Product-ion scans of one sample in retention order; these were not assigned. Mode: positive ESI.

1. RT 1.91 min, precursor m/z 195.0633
low abundance	109.0030, 139.0375
less abundant	83.0189, 110.0352, 123.0087, 195.0629
abundant	138.0345

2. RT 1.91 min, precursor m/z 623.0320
low abundance	125.9586, 247.9136, 269.9190, 287.9325, 289.9276, 290.9115, 329.9461, 333.9380, 351.9489, 353.9457, 373.9550, 395.9582, 457.9794, 478.9792, 541.0070, 559.0179
less abundant	331.9412, 393.9611, 413.9688, 415.9658, 455.9810, 475.9879
abundant	477.9840, 540.0036, 558.0151, 623.0314

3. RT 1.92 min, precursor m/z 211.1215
low abundance	99.0231, 110.9665, 132.0690, 134.9451, 140.1108, 142.9255, 148.9413, 153.0363, 156.0504, 166.0955, 169.0452, 194.0920, 209.1084
less abundant	72.0013, 127.0528, 132.9252, 150.9391, 155.1235, 167.1252, 183.1239
abundant	70.0208, 86.0564, 98.0219, 114.0552, 138.0955, 154.0442, 211.1206

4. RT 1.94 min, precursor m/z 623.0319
low abundance	269.9198, 287.9323, 289.9273, 290.9131, 291.9236, 311.9342, 329.9448, 351.9489, 353.9445, 373.9549, 395.9551, 457.9781
less abundant	331.9415, 393.9617, 413.9682, 415.9647, 455.9822, 475.9883, 541.0068
abundant	477.9848, 540.0030, 558.0140, 623.0323

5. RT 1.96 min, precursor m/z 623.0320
low abundance	125.9575, 247.9144, 269.9210, 287.9319, 289.9270, 290.9121, 291.9238, 309.9373, 311.9329, 329.9448, 333.9356, 353.9438, 373.9552, 395.9569, 457.9778, 478.9791
less abundant	331.9413, 351.9482, 393.9615, 413.9687, 415.9655, 455.9810, 475.9882, 541.0047
abundant	477.9845, 540.0035, 558.0150, 623.0314

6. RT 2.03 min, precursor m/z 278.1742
low abundance	129.0370, 130.9700, 138.0349, 148.9975, 150.9377, 155.0564, 158.9752, 173.9571, 179.0581, 193.0757, 198.1055, 203.0616, 204.0703, 219.0890, 233.1126
less abundant	91.0141, 105.0321, 117.0348, 134.9646, 152.9774, 176.9627, 191.0590, 194.9763, 195.0627, 205.0776, 218.0866
abundant	98.9368, 116.9502

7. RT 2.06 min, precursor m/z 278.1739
low abundance	91.0130, 99.9414, 102.9284, 129.0396, 132.9250, 152.9765, 155.0554, 157.9843, 158.9697, 170.1070, 179.0556, 192.0653, 193.0753, 203.0599, 204.0683, 205.0769, 212.9844, 233.1112
less abundant	105.0327, 117.0347, 134.9639, 176.9631, 191.0613, 194.9765, 195.0629, 218.0868
abundant	98.9369, 116.9511

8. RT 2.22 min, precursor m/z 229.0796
low abundance	70.0205, 84.0029, 126.0421, 153.0362, 153.8666, 182.0736, 183.0664
less abundant	153.0713
abundant	125.0366, 181.0716

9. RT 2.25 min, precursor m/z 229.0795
low abundance	70.0207, 84.0038, 98.0216, 126.0389, 155.0524, 182.0736
less abundant	153.0722, 183.0665
abundant	125.0373, 181.0719

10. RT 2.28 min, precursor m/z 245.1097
low abundance	98.9367, 117.0208, 118.0292, 131.0383, 132.0487, 146.0311, 153.0390, 155.0511, 167.9559, 182.9799, 183.0703, 185.9669, 228.0801
less abundant	144.0487, 154.0437, 156.0508, 158.0660, 169.0668, 200.9928
abundant	120.0467, 130.0323, 157.0586, 167.0446, 168.0533, 170.0683, 171.0763, 172.0846, 182.0711

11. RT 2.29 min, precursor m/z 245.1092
low abundance	84.0033, 98.0218, 142.0337, 143.0417, 167.9559, 182.9822, 200.9947, 228.0815
less abundant	118.0299, 120.0461, 131.0408, 132.0478, 144.0489, 146.0297, 154.0429, 156.0514, 158.0661, 169.0598, 183.0740, 185.9691
abundant	130.0322, 157.0591, 167.0448, 168.0527, 170.0695, 171.0767, 172.0847, 182.0705

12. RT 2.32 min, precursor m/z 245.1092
low abundance	155.0471, 167.9584, 173.0847
less abundant	98.0213, 118.0315, 130.0316, 131.0407, 132.0488, 144.0496, 146.0301, 153.0350, 156.0515, 156.9989, 158.0652, 169.0588, 185.9675, 188.0430, 200.9938, 228.0804
abundant	120.0460, 154.0431, 157.0596, 167.0459, 168.0529, 170.0699, 171.0769, 172.0856, 182.0706

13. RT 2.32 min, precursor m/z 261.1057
low abundance	68.0045, 86.0190, 91.0155, 103.0175, 121.0496, 138.9849, 152.9776, 158.0698, 160.0825, 167.9545, 170.0681, 176.9814, 182.9798, 185.9678, 187.0969, 194.9904, 200.9612
less abundant	116.9506, 134.9641, 170.0407, 200.9925
abundant	98.9372, 120.0464

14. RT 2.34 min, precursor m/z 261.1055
low abundance	70.0210, 86.0194, 91.0125, 99.9399, 103.0176, 110.0371, 152.9774, 156.9962, 158.9697, 160.0833, 167.9564, 176.9801, 182.9812, 185.9701, 187.0981, 215.0969
less abundant	134.9644, 170.0417, 170.0688, 200.9934
abundant	98.9371, 116.9506, 120.0462

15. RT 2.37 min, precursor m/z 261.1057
low abundance	86.0199, 99.9396, 102.9314, 103.0164, 104.9549, 110.0345, 121.0467, 148.0478, 156.9982, 158.9677, 160.0833, 167.9558, 169.0377, 170.0674, 176.9811, 194.9927, 215.0997, 261.1036
less abundant	134.9643, 152.9760, 170.0415, 182.9805, 185.9682, 187.0979, 200.9939
abundant	98.9370, 116.9510, 120.0460

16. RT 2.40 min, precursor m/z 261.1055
low abundance	68.0039, 86.0196, 99.9418, 102.9307, 110.0347, 152.9764, 157.0013, 158.9668, 167.9546, 169.0309, 176.9801, 182.9788, 185.9701, 187.1004, 261.1078
less abundant	134.9639, 170.0398, 200.9926
abundant	98.9371, 116.9504, 120.0464

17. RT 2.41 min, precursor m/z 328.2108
low abundance	110.0338, 150.9436, 155.0500, 170.8870, 174.0145, 183.1231, 189.0385, 191.9489, 194.9805, 210.9498, 287.0193
less abundant	72.0376, 98.9376, 116.9510, 169.1051, 192.9349, 230.1344
abundant	70.0214, 229.1340

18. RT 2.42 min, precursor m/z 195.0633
low abundance	70.0202, 83.0188, 98.0226, 98.9375, 109.0028, 132.9250, 139.0376, 150.9388, 154.0444
less abundant	123.0089, 195.0632
abundant	110.0351, 138.0342

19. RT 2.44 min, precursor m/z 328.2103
low abundance	72.0360, 116.9491, 170.8879, 176.9635, 183.1256, 186.9042, 194.9769, 207.0314, 210.9505, 244.0749, 251.9539
less abundant	98.9380, 169.1066, 192.9373, 230.1358
abundant	70.0215, 229.1337

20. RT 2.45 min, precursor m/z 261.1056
low abundance	68.0055, 116.9508, 121.0497, 126.0095, 134.9637, 169.0336, 170.0683, 171.0437, 200.9924, 233.1079, 261.1056
less abundant	86.0195, 98.9369, 103.0170, 114.0196
abundant	120.0462, 170.0413

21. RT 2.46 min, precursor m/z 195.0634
low abundance	70.0211, 83.0184, 109.0033, 132.9262, 139.0355, 150.9382, 154.0435
less abundant	110.0349, 123.0088, 195.0634
abundant	138.0346

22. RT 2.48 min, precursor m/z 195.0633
low abundance	70.0216, 72.8934, 83.0195, 98.0221, 109.0035, 124.0773, 132.9260, 139.0378, 150.9387, 154.0440
less abundant	123.0087, 195.0626
abundant	110.0349, 138.0344

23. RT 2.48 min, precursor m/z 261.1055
low abundance	121.0503, 126.0086, 131.0157, 134.9650, 169.0335, 170.0691, 171.0448, 182.9809, 200.9943, 233.1087, 261.1053
less abundant	86.0191, 98.9372, 103.0174, 114.0197, 116.9511
abundant	120.0462, 170.0416

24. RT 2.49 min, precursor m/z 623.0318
low abundance	269.9198, 274.9157, 287.9308, 289.9282, 290.9115, 291.9231, 329.9445, 333.9380, 351.9480, 353.9438, 373.9555, 395.9576, 457.9776, 478.9807
less abundant	331.9415, 393.9613, 413.9688, 415.9653, 455.9820, 475.9892, 541.0065
abundant	477.9836, 540.0031, 558.0138, 623.0316

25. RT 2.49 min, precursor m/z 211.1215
low abundance	106.0356, 108.0440, 122.0478, 127.0529, 128.0110, 139.0975, 142.9230, 148.9439, 153.0359, 159.0152, 166.0944, 168.0221
less abundant	72.0013, 91.0142, 132.9251, 134.0273, 137.0172, 155.1260, 194.0917, 209.1083
abundant	70.0210, 86.0558, 98.0225, 114.0556, 138.0954, 154.0441, 183.1223, 211.1202

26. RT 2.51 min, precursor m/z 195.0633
low abundance	70.0210, 83.0194, 98.0218, 109.0033, 132.9259, 139.0362, 150.9400, 154.0429
less abundant	110.0350, 123.0087, 195.0630
abundant	138.0345

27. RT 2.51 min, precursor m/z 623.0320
low abundance	125.9584, 269.9200, 287.9319, 289.9275, 290.9119, 291.9231, 311.9356, 329.9453, 351.9478, 353.9434, 373.9554, 395.9561, 457.9770
less abundant	331.9410, 393.9617, 413.9709, 415.9652, 455.9810, 475.9876, 541.0063
abundant	477.9844, 540.0035, 558.0154, 623.0317

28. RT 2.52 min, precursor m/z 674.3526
low abundance	70.0211, 143.0880, 147.0468, 227.0795, 234.1086, 245.1120, 268.1487, 279.1169, 376.1730, 407.1839, 460.2473, 505.2463, 622.0270
less abundant	233.1099, 261.1056, 504.2397
abundant	244.1090

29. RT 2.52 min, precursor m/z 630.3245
low abundance	70.0206, 129.0676, 130.0173, 217.0955, 227.0828, 240.1148, 318.1490, 337.1759, 359.1983, 369.1846, 387.1908, 391.1847, 392.1908, 484.2478
less abundant	147.0463, 245.1112, 630.3212
abundant	244.1093

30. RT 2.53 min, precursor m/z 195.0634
low abundance	83.0186, 98.0202, 109.0031, 132.9258, 139.0371, 150.9392, 154.0432
less abundant	123.0083, 195.0628
abundant	110.0346, 138.0343

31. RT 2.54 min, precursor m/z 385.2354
low abundance	86.0554, 98.9365, 143.0871, 156.0539, 171.0850, 226.1341, 255.1141
less abundant	70.0211, 169.1056, 216.1205, 272.1432
abundant	127.0531, 155.0518, 215.1167

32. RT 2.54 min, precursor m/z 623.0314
low abundance	125.9576, 245.9162, 269.9198, 289.9278, 290.9112, 311.9329, 329.9465, 333.9370, 351.9498, 353.9435, 373.9556, 395.9568, 457.9763, 478.9804, 559.0197
less abundant	331.9412, 393.9616, 413.9679, 415.9638, 455.9816, 475.9875, 541.0067
abundant	477.9846, 540.0034, 558.0139, 623.0311

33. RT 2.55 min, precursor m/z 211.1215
low abundance	97.0268, 110.0240, 111.9907, 126.0446, 127.0536, 137.0385, 137.0741, 139.0990, 166.0959, 184.1271, 194.0922
less abundant	86.0557, 114.0560, 153.0362, 155.0507, 155.1255, 183.1237
abundant	70.0206, 98.0213, 138.0956, 154.0440, 211.1221

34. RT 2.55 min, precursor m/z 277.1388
low abundance	84.0383, 105.0333, 115.0175, 117.0354, 124.0773, 129.0357, 132.9276, 136.0415, 150.9374, 176.9647, 179.0598, 192.0647, 193.0758, 203.0631, 205.0783, 217.0782, 218.0848
less abundant	86.0559, 91.0143, 134.9647, 155.0548, 191.0606, 194.9757, 197.1033, 233.1115
abundant	98.9369, 116.9516, 120.0455

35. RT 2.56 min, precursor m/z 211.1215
low abundance	110.0273, 111.9918, 125.0376, 127.0521, 137.0380, 155.0508, 194.0912
less abundant	86.0556, 114.0560, 153.0355, 155.1248, 183.1235, 211.1206
abundant	70.0209, 98.0214, 138.0963, 154.0443

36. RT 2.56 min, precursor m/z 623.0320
low abundance	125.9579, 269.9200, 287.9312, 289.9269, 290.9122, 291.9232, 311.9344, 329.9452, 333.9353, 353.9443, 373.9539, 395.9570, 457.9790, 478.9842
less abundant	331.9418, 351.9489, 393.9619, 413.9689, 415.9644, 455.9815, 475.9881, 541.0057
abundant	477.9850, 540.0036, 558.0148, 623.0315

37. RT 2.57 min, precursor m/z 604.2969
low abundance	137.0474, 198.1074, 228.0841, 229.0956, 462.2365, 507.2439
less abundant	70.0207, 116.0351, 201.0999, 234.1109, 245.0954, 262.1082, 327.1602, 342.1674, 361.1821, 441.2258, 461.2355, 490.2349
abundant	136.0437, 169.1061, 197.1046, 227.0809, 233.1075, 261.1058, 326.1574, 360.1801, 489.2292, 604.2966

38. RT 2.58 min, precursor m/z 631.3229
low abundance	112.0517, 129.0719, 155.0520, 171.0468, 186.0998, 187.0473, 197.1074, 213.0664, 217.0943, 245.0892, 273.1208, 284.1091, 319.0869, 341.1719, 358.1495, 410.1925, 519.2448, 614.3058, 615.2952, 622.0182
less abundant	227.0916, 229.1350, 255.0887, 272.1202, 403.1662, 415.2111, 518.2344
abundant	631.3216

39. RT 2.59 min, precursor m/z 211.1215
low abundance	71.0243, 110.0280, 113.0368, 125.0375, 126.0467, 127.0514, 137.0391, 139.1010, 149.0745, 155.0466, 155.1256, 166.0916
less abundant	114.0554, 153.0350, 183.1242
abundant	70.0210, 86.0554, 98.0215, 138.0957, 154.0437, 211.1206

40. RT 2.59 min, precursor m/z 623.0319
low abundance	125.9584, 269.9199, 274.9157, 287.9329, 289.9278, 290.9123, 291.9229, 311.9342, 329.9441, 333.9370, 351.9492, 352.9330, 353.9455, 373.9536, 395.9586, 457.9783, 559.0159
less abundant	331.9409, 393.9616, 413.9695, 415.9651, 455.9812, 475.9889, 541.0059
abundant	477.9840, 540.0035, 558.0142, 623.0316

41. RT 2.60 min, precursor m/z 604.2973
low abundance	181.0703, 201.0997, 229.0965, 293.0987, 298.1606, 442.2301
less abundant	70.0210, 116.0353, 228.0837, 234.1113, 245.0940, 262.1081, 327.1641, 342.1684, 361.1843, 441.2223, 461.2393, 490.2286
abundant	136.0440, 169.1065, 197.1046, 227.0814, 233.1073, 261.1047, 326.1586, 360.1803, 489.2307, 604.2990

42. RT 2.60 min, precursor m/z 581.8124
low abundance	184.1293, 240.1504, 268.1157
less abundant	86.0210, 129.0669, 143.0482, 155.0520, 194.9755, 211.1199, 229.1304, 327.1126, 345.1262, 381.2083, 410.2347, 412.2207, 425.2087, 438.2262, 440.2310, 556.2903, 558.0077
abundant	143.0866, 171.0485, 183.1237, 353.2083, 411.7199, 496.7562, 497.2563, 555.2822

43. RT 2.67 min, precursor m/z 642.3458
low abundance	70.0214, 86.0549, 118.0510, 143.0845, 171.0504, 211.1224, 217.0965, 241.0588, 258.0933, 314.1512, 358.1485, 375.1776, 389.1308, 407.1462, 474.2364, 497.2698, 525.2645, 622.0248
less abundant	115.0514, 198.0991, 227.1014, 356.1542, 357.1628, 455.2052, 473.2375
abundant	226.0973, 355.1494, 472.2345

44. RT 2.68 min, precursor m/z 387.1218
low abundance	70.0208, 130.0302, 152.9149, 152.9780, 154.9572, 155.0618, 159.0655, 175.0197, 183.1227, 188.9433, 211.1191, 285.0977, 303.0802, 309.0969, 363.1696
less abundant	84.0054, 110.0355, 116.9511, 129.0689, 134.9652, 176.9617, 212.9864, 266.1045, 303.1081, 327.1099, 345.1184
abundant	98.9366, 194.9755

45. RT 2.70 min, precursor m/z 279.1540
low abundance	103.0169, 114.0068, 115.0187, 152.9769, 176.9614, 178.0507, 204.0680, 204.1146, 212.9866
less abundant	86.0580, 91.0141, 105.0338, 107.0118, 117.0349, 119.0139, 129.0375, 134.9635, 136.0437, 155.0568, 179.0586, 191.0614, 192.0675, 194.9766, 218.0856, 233.1122
abundant	98.9369, 116.9509, 120.0458

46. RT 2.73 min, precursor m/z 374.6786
low abundance	84.0398, 86.0555, 98.9372, 102.0170, 104.0146, 140.0409, 148.0848, 168.0557, 209.1108, 218.1131, 234.9382, 245.1085, 245.1493, 274.9609
less abundant	70.0204, 120.0455, 122.0257, 129.0683, 130.0542, 226.1348, 233.0738, 252.9508, 292.9700
abundant	147.0820, 167.0533, 185.0660, 217.1109, 244.1464

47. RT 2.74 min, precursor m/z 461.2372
low abundance	98.9385, 101.0312, 110.0363, 113.0342, 130.9694, 158.0696, 160.0509, 166.0653, 170.9265, 183.1239, 184.1250, 194.9755, 211.1209, 212.9904, 271.0543, 327.1061, 459.2181
less abundant	70.0212, 205.0770, 230.1380
abundant	157.0684, 229.1335

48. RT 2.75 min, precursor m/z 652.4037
low abundance	70.0211, 185.1387, 227.0813, 409.2737, 440.2431
less abundant	147.0460, 169.1058, 197.1043, 213.1375, 245.1128, 310.1979
abundant	244.1096

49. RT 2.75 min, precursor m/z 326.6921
low abundance	71.0238, 98.0215, 115.0516, 129.0691, 170.1108, 186.1440, 186.9061, 198.1031, 211.1227, 214.1418, 246.1112, 282.1373, 310.1959
less abundant	72.0369, 84.0033, 86.0556, 183.1238, 197.1029, 213.1365, 245.1115
abundant	70.0204, 130.0169, 147.0457, 169.1059, 185.1396, 227.0816, 244.1095

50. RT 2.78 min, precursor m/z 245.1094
low abundance	84.0396, 91.0136, 98.9348, 103.0178, 110.0345, 111.9919, 121.0505, 125.0363, 126.0458, 131.0160, 137.0400, 148.0443, 155.0457, 167.9547, 169.0711, 170.0691, 171.8764, 182.9797, 185.9677, 200.9918, 217.1099, 245.1091
less abundant	70.0208, 98.0210, 153.0367, 172.0854
abundant	120.0466, 154.0444

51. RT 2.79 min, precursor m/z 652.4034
low abundance	70.0186, 110.0345, 120.0451, 130.0139, 136.9428, 145.0647, 171.0548, 183.1231, 195.0616, 197.1048, 211.1233, 213.1384, 311.2003, 319.0891, 326.9564, 434.9289, 440.2497, 441.2395, 622.0264
less abundant	147.0471, 169.1073, 245.1111, 310.1989
abundant	244.1100

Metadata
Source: Paenibacillus
Mass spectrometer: impact HD
Material: bacterial culture extract
Time: 96 h
Medium: BHI
Treatment: coffee extract
Data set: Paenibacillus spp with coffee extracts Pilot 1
